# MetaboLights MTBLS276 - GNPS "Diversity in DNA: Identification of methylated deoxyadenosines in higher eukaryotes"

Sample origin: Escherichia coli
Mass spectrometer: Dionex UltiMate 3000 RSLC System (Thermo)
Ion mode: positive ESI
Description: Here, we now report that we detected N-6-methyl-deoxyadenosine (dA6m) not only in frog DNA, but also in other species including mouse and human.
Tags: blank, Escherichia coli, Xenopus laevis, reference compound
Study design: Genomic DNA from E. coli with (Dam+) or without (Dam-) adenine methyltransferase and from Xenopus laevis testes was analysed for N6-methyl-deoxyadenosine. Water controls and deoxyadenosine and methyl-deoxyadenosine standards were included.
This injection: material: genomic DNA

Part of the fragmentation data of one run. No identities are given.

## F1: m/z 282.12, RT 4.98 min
TALL: m/z 84.960; 218.949; 232.929; 234.952; 235.950; 236.950; 257.968; 258.936; 258.968; 259.965

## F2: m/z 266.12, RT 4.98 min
TALL: m/z 84.960; 144.063; 164.050; 200.077; 201.080; 206.034; 219.092; 219.984; 224.897; 256.897

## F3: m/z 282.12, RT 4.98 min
TALL: m/z 150.077; 232.928; 234.951; 235.949; 236.951; 257.967; 258.937; 258.968; 259.966
MEDIUM: m/z 84.960

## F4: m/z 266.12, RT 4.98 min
TALL: m/z 84.960; 144.064; 164.050; 200.077; 206.034; 219.092; 219.984
MEDIUM: m/z 181.077; 201.079; 256.897

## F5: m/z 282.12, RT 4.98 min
TALL: m/z 150.078; 234.952; 235.952; 257.969; 258.968; 259.966
MEDIUM: m/z 114.962; 232.929; 236.952; 282.119

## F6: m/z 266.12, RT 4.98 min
TALL: m/z 144.063; 164.050; 200.077; 201.080; 206.034; 219.092; 219.984; 224.897; 256.897
MEDIUM: m/z 220.982

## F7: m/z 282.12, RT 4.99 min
TALL: m/z 150.078; 258.968
MEDIUM: m/z 84.960; 114.962; 234.951; 235.950; 257.968; 258.938; 259.967; 282.118

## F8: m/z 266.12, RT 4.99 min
TALL: m/z 144.063; 164.050; 200.077; 219.092; 219.984
MEDIUM: m/z 201.080; 206.034; 220.076; 233.916; 256.897

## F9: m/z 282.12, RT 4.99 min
TALL: m/z 150.078
MEDIUM: m/z 84.960; 234.952; 235.950; 236.950; 257.968; 258.938; 258.968; 259.965; 282.119

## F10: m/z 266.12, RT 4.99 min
TALL: m/z 144.064; 164.050; 200.076; 219.092; 219.984; 220.982; 256.897
MEDIUM: m/z 84.960; 201.080; 206.034

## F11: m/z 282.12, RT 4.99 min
TALL: m/z 150.078
MEDIUM: m/z 234.951; 235.951; 257.968; 258.968; 259.966; 282.120
SHORT: m/z 151.082; 236.948; 258.937

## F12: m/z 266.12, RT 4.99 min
TALL: m/z 144.063; 164.050; 200.077; 201.080; 206.034; 219.092; 219.984; 224.897; 256.897
MEDIUM: m/z 220.981

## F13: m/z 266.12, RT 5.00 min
TALL: m/z 144.063; 164.050; 200.077; 201.080; 206.033; 219.092; 219.985; 220.982; 233.916; 256.897

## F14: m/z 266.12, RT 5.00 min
TALL: m/z 144.063; 164.050; 200.077; 206.034; 218.984; 219.092; 219.984; 220.983
MEDIUM: m/z 84.960; 201.080

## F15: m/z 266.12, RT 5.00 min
TALL: m/z 144.063; 164.050; 200.077; 219.091; 219.984; 220.981; 256.896
MEDIUM: m/z 84.960; 206.034; 218.984

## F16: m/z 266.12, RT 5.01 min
TALL: m/z 144.063; 164.050; 200.077; 201.080; 219.092; 219.984; 256.894
MEDIUM: m/z 206.034; 224.896; 233.915

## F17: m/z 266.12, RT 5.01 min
TALL: m/z 144.064; 164.050; 200.077; 201.079; 218.984; 219.092; 219.984
MEDIUM: m/z 206.034; 220.982; 256.896

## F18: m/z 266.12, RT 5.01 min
TALL: m/z 144.063; 150.078; 164.050; 200.078; 201.079; 206.034; 219.092; 219.985; 220.982; 224.896

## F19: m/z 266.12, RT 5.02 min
TALL: m/z 144.063; 150.077; 164.050; 200.077; 201.080; 219.093; 219.984; 220.077; 220.982; 224.896

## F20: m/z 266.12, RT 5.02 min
TALL: m/z 144.063; 149.032; 150.077; 164.050; 200.076; 206.034; 219.092; 219.984; 220.982
MEDIUM: m/z 242.960

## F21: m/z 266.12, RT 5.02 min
TALL: m/z 144.063; 149.032; 150.077; 164.050; 219.092; 219.984
MEDIUM: m/z 84.960; 200.077; 201.080; 224.897

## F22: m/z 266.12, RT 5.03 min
TALL: m/z 149.032; 150.078; 164.050; 219.984
MEDIUM: m/z 144.063; 150.035; 200.077; 206.034; 219.093; 220.982

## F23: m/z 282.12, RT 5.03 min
TALL: m/z 150.078
MEDIUM: m/z 234.952; 235.951; 257.968; 258.968; 259.967; 282.120
SHORT: m/z 114.961; 151.082; 236.949

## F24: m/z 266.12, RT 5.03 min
TALL: m/z 149.032; 150.078; 164.050
MEDIUM: m/z 117.055; 144.063; 150.036; 200.077; 201.018; 219.092; 219.984

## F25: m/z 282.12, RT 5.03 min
TALL: m/z 150.078
MEDIUM: m/z 234.951; 235.950; 257.967; 258.937; 258.969; 259.967; 282.119
SHORT: m/z 114.962; 236.950

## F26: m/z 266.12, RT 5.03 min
TALL: m/z 149.032; 150.077
MEDIUM: m/z 144.063; 150.036; 164.050; 200.077; 201.018; 219.091; 219.984; 266.124

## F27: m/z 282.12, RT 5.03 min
TALL: m/z 150.078
MEDIUM: m/z 117.055; 232.928; 234.951; 235.951; 257.968; 258.937; 258.968; 259.967; 282.120

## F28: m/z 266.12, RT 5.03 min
TALL: m/z 149.032; 150.078
MEDIUM: m/z 117.055; 139.037; 144.063; 150.036; 164.050; 201.019; 219.092; 219.984

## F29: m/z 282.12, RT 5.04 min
TALL: m/z 150.078
MEDIUM: m/z 99.045; 117.055; 234.951; 235.950; 236.948; 257.968; 258.968; 259.966; 282.120

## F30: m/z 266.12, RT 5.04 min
TALL: m/z 149.032
MEDIUM: m/z 139.037; 150.036; 150.078; 164.050; 201.018; 219.092; 219.984
SHORT: m/z 144.063; 266.124
